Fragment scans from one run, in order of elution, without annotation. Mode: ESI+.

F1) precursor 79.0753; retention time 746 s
'61.0108': 37; '62.0186': 8; '62.9900': 3; '63.9978': 100

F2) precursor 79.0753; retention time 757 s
'61.0108': 34; '62.0186': 8; '62.9900': 3; '63.9978': 100

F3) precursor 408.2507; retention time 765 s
'171.0414': 1; '174.0526': 86; '193.0697': 70; '235.0799': 100; '391.0984': 11

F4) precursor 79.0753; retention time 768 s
'61.0108': 35; '62.0186': 9; '62.9900': 3; '63.9978': 100

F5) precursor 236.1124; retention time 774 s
'73.9812': 3; '74.0388': 2; '83.9918': 3; '86.0963': 3; '104.0704': 4; '133.0164': 2; '159.0650': 12; '176.1148': 3; '188.0877': 2; '190.0858': 6; '190.1668': 3; '211.9331': 3; '218.0457': 100; '218.0804': 5; '218.1170': 8; '218.1269': 5; '218.1540': 7; '222.0583': 5

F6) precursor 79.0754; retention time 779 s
'61.0108': 34; '62.0186': 8; '62.9900': 4; '63.9979': 100

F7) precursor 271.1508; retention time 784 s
'165.0884': 73; '195.0990': 17; '197.1146': 1; '241.1404': 1; '271.1513': 100

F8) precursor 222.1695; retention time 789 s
'73.0649': 16; '115.0643': 3; '115.0752': 4; '121.0649': 3; '128.9633': 6; '143.0730': 100; '146.9739': 5; '158.0598': 8; '162.0992': 4; '176.1069': 4; '176.1155': 3; '178.0159': 5; '180.1019': 4; '180.1101': 3; '194.0112': 33; '204.0653': 6; '204.1019': 8; '204.1384': 3

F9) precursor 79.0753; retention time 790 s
'61.0108': 35; '62.0186': 9; '62.9900': 3; '63.9978': 100

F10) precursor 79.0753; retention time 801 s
'61.0108': 36; '62.0186': 8; '62.9900': 3; '63.9978': 100

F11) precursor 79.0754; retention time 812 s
'61.0108': 34; '62.0186': 8; '62.9901': 4; '63.9979': 100

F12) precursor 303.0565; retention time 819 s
'87.0263': 44; '101.0420': 13; '103.0576': 8; '106.9983': 11; '109.1013': 4; '118.9984': 47; '133.0139': 12; '161.0960': 4; '175.0610': 100; '225.1273': 3; '243.1375': 7; '257.1530': 4; '261.1480': 6; '267.1373': 5; '271.1514': 8; '285.1103': 5; '285.1476': 8; '285.1850': 6

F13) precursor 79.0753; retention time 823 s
'61.0108': 36; '62.0186': 8; '62.9900': 3; '63.9978': 100

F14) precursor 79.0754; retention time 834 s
'61.0108': 35; '62.0186': 8; '62.9900': 3; '63.9979': 100

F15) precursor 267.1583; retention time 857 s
'95.0856': 12; '99.0441': 17; '123.0804': 13; '133.1013': 12; '135.0804': 15; '147.1170': 12; '149.0962': 14; '167.1064': 14; '175.1119': 13; '189.1274': 20; '191.1064': 19; '203.1430': 18; '207.1376': 25; '209.1173': 36; '221.1536': 18; '231.1375': 33; '249.1482': 47; '267.1570': 100

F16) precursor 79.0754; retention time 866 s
'61.0108': 35; '62.0186': 8; '62.9901': 3; '63.9978': 100

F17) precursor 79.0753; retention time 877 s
'61.0108': 36; '62.0186': 8; '62.9900': 4; '63.9978': 100

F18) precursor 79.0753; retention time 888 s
'61.0108': 36; '62.0186': 8; '62.9900': 3; '63.9978': 100

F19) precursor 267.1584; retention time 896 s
'97.0649': 13; '121.1010': 13; '123.0805': 16; '149.0963': 12; '153.0546': 44; '189.1273': 21; '191.1065': 17; '203.1432': 24; '206.0599': 32; '207.1382': 20; '209.1172': 63; '221.1170': 17; '221.1532': 13; '231.1377': 31; '249.0932': 11; '249.1115': 22; '249.1483': 44; '267.1568': 100

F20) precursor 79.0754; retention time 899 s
'61.0108': 35; '62.0186': 9; '62.9900': 3; '63.9979': 100

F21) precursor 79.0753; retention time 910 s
'61.0108': 36; '62.0186': 9; '62.9901': 4; '63.9978': 100

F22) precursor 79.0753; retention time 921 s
'61.0108': 35; '62.0186': 8; '62.9900': 3; '63.9978': 100

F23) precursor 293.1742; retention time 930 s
'95.0857': 7; '99.0442': 6; '101.0598': 12; '107.0856': 7; '109.1013': 8; '145.1013': 6; '149.0962': 9; '168.1023': 6; '215.1432': 7; '223.1303': 6; '229.1584': 12; '233.1536': 10; '247.1689': 17; '257.1534': 15; '275.1266': 10; '275.1628': 25; '275.1993': 6; '293.1723': 100

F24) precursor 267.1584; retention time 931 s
'107.0855': 8; '121.1011': 9; '137.0958': 7; '147.1168': 7; '149.0961': 7; '161.1325': 8; '163.1118': 6; '189.1277': 12; '203.1431': 16; '207.1380': 13; '209.1171': 8; '221.1534': 14; '225.1269': 8; '231.1375': 16; '249.0928': 7; '249.1485': 28; '249.1846': 11; '267.1570': 100

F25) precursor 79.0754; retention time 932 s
'61.0108': 35; '62.0186': 9; '62.9901': 4; '63.9978': 100

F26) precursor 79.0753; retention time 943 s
'61.0108': 34; '62.0186': 8; '62.9901': 4; '63.9979': 100

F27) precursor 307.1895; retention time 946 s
'95.0856': 15; '119.0855': 16; '123.0804': 18; '133.1011': 17; '151.0757': 15; '164.0705': 23; '171.1167': 68; '205.1221': 16; '225.1638': 15; '243.1378': 16; '243.1740': 76; '247.1687': 18; '261.1847': 22; '271.1689': 40; '289.1418': 16; '289.1555': 24; '289.1795': 65; '307.1885': 100

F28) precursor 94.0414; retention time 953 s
'53.0388': 2; '65.0387': 1; '66.0465': 15; '92.0576': 2; '94.0414': 100

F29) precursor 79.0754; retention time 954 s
'61.0108': 37; '62.0186': 8; '62.9900': 4; '63.9978': 100

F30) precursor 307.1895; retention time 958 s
'95.0855': 20; '109.1013': 15; '123.0804': 14; '133.1010': 14; '135.0804': 13; '151.0754': 27; '171.1168': 21; '189.1274': 15; '205.1219': 14; '225.1640': 15; '243.1741': 29; '247.1688': 15; '261.1845': 33; '271.1690': 28; '289.1234': 14; '289.1419': 17; '289.1793': 46; '307.1884': 100

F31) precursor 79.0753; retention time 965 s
'61.0108': 38; '62.0186': 7; '62.9901': 3; '63.9979': 100

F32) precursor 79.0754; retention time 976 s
'61.0108': 35; '62.0186': 8; '62.9901': 4; '63.9978': 100

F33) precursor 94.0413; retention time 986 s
'53.0388': 1; '65.0386': 2; '66.0465': 15; '92.0576': 2; '94.0413': 100

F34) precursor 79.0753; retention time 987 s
'61.0108': 32; '62.0186': 7; '62.9901': 3; '63.9978': 100

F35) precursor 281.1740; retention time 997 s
'81.0698': 17; '95.0856': 21; '107.0855': 18; '109.1013': 19; '121.1010': 18; '175.1481': 20; '203.1432': 23; '217.1588': 28; '221.1534': 27; '235.1480': 25; '235.1692': 35; '245.1531': 41; '249.1475': 19; '253.1590': 18; '263.1075': 27; '263.1439': 21; '263.1637': 56; '281.1729': 100

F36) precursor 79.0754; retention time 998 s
'61.0108': 34; '62.0186': 9; '62.9901': 3; '63.9979': 100

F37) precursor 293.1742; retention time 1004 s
'95.0856': 9; '107.0855': 7; '109.1011': 9; '119.0855': 7; '121.1011': 7; '133.1011': 9; '145.1012': 7; '163.1117': 7; '200.1280': 7; '215.1426': 7; '229.1584': 17; '233.1534': 12; '247.1687': 24; '257.1533': 15; '275.1084': 11; '275.1633': 27; '275.1997': 13; '293.1726': 100

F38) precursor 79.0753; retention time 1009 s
'53.0388': 1; '61.0108': 32; '62.0186': 7; '62.9900': 2; '63.9978': 100

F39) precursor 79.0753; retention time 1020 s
'61.0108': 36; '62.0186': 8; '62.9900': 4; '63.9978': 100

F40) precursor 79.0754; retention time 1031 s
'61.0108': 37; '62.0186': 9; '62.9900': 4; '63.9978': 100

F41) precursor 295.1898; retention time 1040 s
'81.0699': 20; '95.0856': 31; '107.0856': 20; '109.1013': 22; '121.1012': 30; '133.1010': 19; '135.1169': 21; '209.1169': 44; '231.1738': 24; '235.1685': 21; '249.1632': 19; '249.1850': 24; '259.1692': 34; '263.1630': 18; '277.1229': 36; '277.1588': 21; '277.1789': 38; '295.1880': 100

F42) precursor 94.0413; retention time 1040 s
'53.0388': 1; '65.0387': 2; '66.0465': 16; '92.0575': 3; '94.0414': 100

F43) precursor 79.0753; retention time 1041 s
'61.0108': 35; '62.0186': 7; '62.9900': 3; '63.9978': 100

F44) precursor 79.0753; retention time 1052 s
'61.0108': 35; '62.0185': 8; '62.9900': 3; '63.9978': 100

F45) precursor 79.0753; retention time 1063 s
'61.0108': 36; '62.0186': 7; '62.9901': 4; '63.9979': 100

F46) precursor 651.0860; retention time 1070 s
'58.0653': 6; '84.0807': 1; '86.0965': 1; '89.0598': 1; '122.0814': 1; '133.0861': 1; '166.0532': 2; '184.0638': 56; '311.1251': 1; '404.0674': 1; '439.9980': 19; '468.0288': 9; '492.5846': 1; '513.0878': 4; '599.3783': 1; '618.2710': 1; '619.3644': 1; '651.0858': 100

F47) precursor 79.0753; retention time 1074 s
'61.0108': 33; '62.0186': 7; '62.9901': 3; '63.9979': 100

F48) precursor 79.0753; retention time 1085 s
'53.0388': 1; '61.0108': 38; '62.0186': 8; '62.9900': 4; '63.9978': 100; '73.9150': 1

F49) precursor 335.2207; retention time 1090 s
'81.0699': 16; '95.0855': 17; '97.1011': 15; '99.0805': 17; '109.1011': 23; '121.1012': 18; '127.0753': 48; '133.1012': 17; '147.1167': 24; '193.1223': 19; '201.1637': 19; '253.1948': 19; '271.2054': 54; '289.2156': 33; '299.2002': 20; '317.1549': 28; '317.2102': 61; '335.2195': 100

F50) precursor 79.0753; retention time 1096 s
'61.0108': 35; '62.0186': 8; '62.9901': 3; '63.9978': 100

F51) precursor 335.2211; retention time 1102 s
'81.0699': 12; '83.0855': 11; '95.0856': 15; '109.1012': 19; '119.0854': 9; '121.1012': 12; '123.1168': 11; '133.1010': 10; '135.1168': 11; '147.1169': 16; '149.0961': 25; '193.1221': 15; '271.2051': 25; '289.2158': 19; '299.1991': 14; '317.1549': 21; '317.2097': 25; '335.2188': 100

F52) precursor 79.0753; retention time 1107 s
'61.0108': 35; '62.0186': 9; '62.9901': 4; '63.9979': 100; '76.0556': 1

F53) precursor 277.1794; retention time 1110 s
'57.0701': 9; '95.0855': 9; '107.0856': 8; '109.1011': 13; '121.1011': 10; '135.1168': 8; '147.1169': 7; '175.1118': 9; '199.1482': 7; '213.1636': 9; '217.1584': 12; '221.1169': 7; '231.1741': 16; '245.1524': 11; '259.1681': 20; '259.2047': 11; '263.1640': 8; '277.1776': 100

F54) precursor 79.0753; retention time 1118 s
'53.0388': 2; '61.0108': 35; '62.0186': 8; '62.9900': 4; '63.9978': 100; '76.9678': 2

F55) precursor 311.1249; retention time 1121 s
'81.0699': 4; '95.0854': 5; '109.1011': 4; '121.1011': 5; '133.1011': 3; '142.9386': 100; '159.1171': 3; '201.1633': 4; '229.1568': 5; '251.1430': 5; '251.1791': 4; '265.1592': 8; '265.1952': 4; '279.1379': 3; '293.1539': 14; '293.1902': 10; '297.1486': 4; '311.1264': 49

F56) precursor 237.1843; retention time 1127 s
'81.0699': 30; '83.0855': 18; '95.0856': 59; '107.0855': 34; '109.1012': 60; '121.1012': 51; '123.1168': 39; '135.1168': 35; '149.1328': 21; '163.1116': 23; '163.1480': 34; '177.1638': 100; '181.1222': 31; '191.1794': 70; '201.1638': 37; '219.1377': 21; '219.1742': 75; '237.1847': 89

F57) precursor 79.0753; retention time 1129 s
'61.0108': 30; '62.0186': 6; '62.9901': 2; '63.9979': 100

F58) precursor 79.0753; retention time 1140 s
'61.0108': 31; '62.0186': 8; '62.9900': 4; '63.9978': 100

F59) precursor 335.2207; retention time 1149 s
'81.0699': 12; '95.0855': 15; '107.0855': 10; '109.1012': 20; '121.1012': 10; '123.1168': 13; '133.1011': 10; '135.1168': 11; '147.1169': 9; '271.2052': 20; '275.2003': 22; '289.2161': 11; '299.1998': 24; '317.1544': 12; '317.1900': 10; '317.2104': 32; '317.2470': 10; '335.2194': 100

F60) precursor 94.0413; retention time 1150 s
'53.0387': 2; '65.0386': 2; '66.0465': 16; '92.0574': 2; '94.0414': 100

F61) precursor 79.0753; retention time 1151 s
'61.0108': 34; '62.0186': 9; '62.9900': 4; '63.9978': 100

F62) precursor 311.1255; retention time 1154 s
'69.0334': 3; '81.0698': 4; '85.0105': 3; '95.0855': 4; '109.1011': 3; '123.1166': 3; '135.1168': 3; '142.9385': 100; '197.1323': 2; '209.1324': 2; '215.1062': 3; '241.1222': 2; '251.1786': 4; '255.1378': 3; '265.1948': 4; '293.1535': 6; '293.1895': 6; '311.1264': 43

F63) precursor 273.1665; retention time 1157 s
'69.0335': 15; '75.0263': 2; '85.0107': 18; '95.0855': 2; '109.1013': 2; '133.1013': 2; '157.1008': 2; '159.1166': 2; '171.1171': 1; '173.1321': 2; '185.1327': 1; '198.9646': 5; '199.1476': 2; '213.1636': 4; '227.1793': 5; '255.1739': 68; '255.2082': 3; '273.1672': 100

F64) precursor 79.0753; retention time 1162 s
'59.9190': 1; '61.0107': 30; '62.0186': 8; '62.9900': 4; '63.9978': 100; '72.1041': 1; '74.9884': 1

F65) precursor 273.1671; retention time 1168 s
'175.1117': 2; '213.1640': 1; '227.1793': 4; '255.1740': 100; '273.1685': 30

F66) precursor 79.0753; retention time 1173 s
'51.0740': 1; '61.0108': 32; '62.0186': 6; '62.9900': 4; '63.9978': 100; '69.9622': 1; '77.0436': 1; '77.0555': 1

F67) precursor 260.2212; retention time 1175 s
'81.0698': 43; '95.0433': 34; '96.9432': 36; '172.1206': 49; '202.1666': 41; '214.1672': 67; '216.0407': 100; '220.9195': 36; '242.1619': 76; '242.1981': 92; '246.0531': 39

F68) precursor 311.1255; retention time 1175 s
'81.0698': 3; '95.0854': 5; '109.1011': 3; '121.1010': 4; '123.1165': 3; '135.1167': 3; '142.9384': 100; '149.1325': 2; '157.1012': 3; '181.0859': 3; '182.0889': 4; '245.2256': 4; '251.1785': 4; '255.1381': 3; '265.1949': 6; '293.1529': 3; '293.1899': 6; '311.1260': 49

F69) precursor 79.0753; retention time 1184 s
'61.0108': 32; '62.0186': 6; '62.9901': 3; '63.9978': 100; '74.9484': 1

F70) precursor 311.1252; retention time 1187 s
'81.0698': 3; '95.0854': 4; '109.1011': 4; '121.1011': 2; '123.1167': 3; '135.1166': 4; '142.9385': 100; '145.1009': 2; '207.0865': 5; '227.0414': 3; '245.2259': 4; '251.1790': 5; '265.1944': 5; '283.2049': 3; '293.1520': 3; '293.1899': 7; '293.2264': 3; '311.1261': 52

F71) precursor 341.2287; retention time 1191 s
'95.0853': 2; '297.2193': 2; '309.1835': 3; '323.1998': 7; '323.2364': 3; '327.1950': 4; '341.2289': 100

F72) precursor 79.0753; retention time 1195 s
'61.0108': 37; '62.0186': 6; '62.9900': 3; '63.9978': 100; '65.0895': 1

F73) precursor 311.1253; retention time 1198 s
'69.0699': 3; '81.0699': 4; '95.0855': 3; '97.1011': 2; '107.0854': 3; '109.1012': 4; '121.1012': 2; '135.1169': 3; '142.9385': 100; '153.1273': 2; '171.1166': 2; '206.9460': 6; '251.1792': 3; '265.1947': 4; '283.2054': 4; '293.1888': 7; '293.2259': 2; '311.1260': 45

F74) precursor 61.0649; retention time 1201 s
'61.0398': 15; '61.0649': 100; '61.0870': 1

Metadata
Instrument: Q Exactive HF
Sample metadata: setting: river, Luxembourg monitoring; method: LC-HRMS Q Exactive HF, positive mode; extract: solid-phase extraction (HLB disk), acetonitrile/water 10:90; material: river surface water
Project: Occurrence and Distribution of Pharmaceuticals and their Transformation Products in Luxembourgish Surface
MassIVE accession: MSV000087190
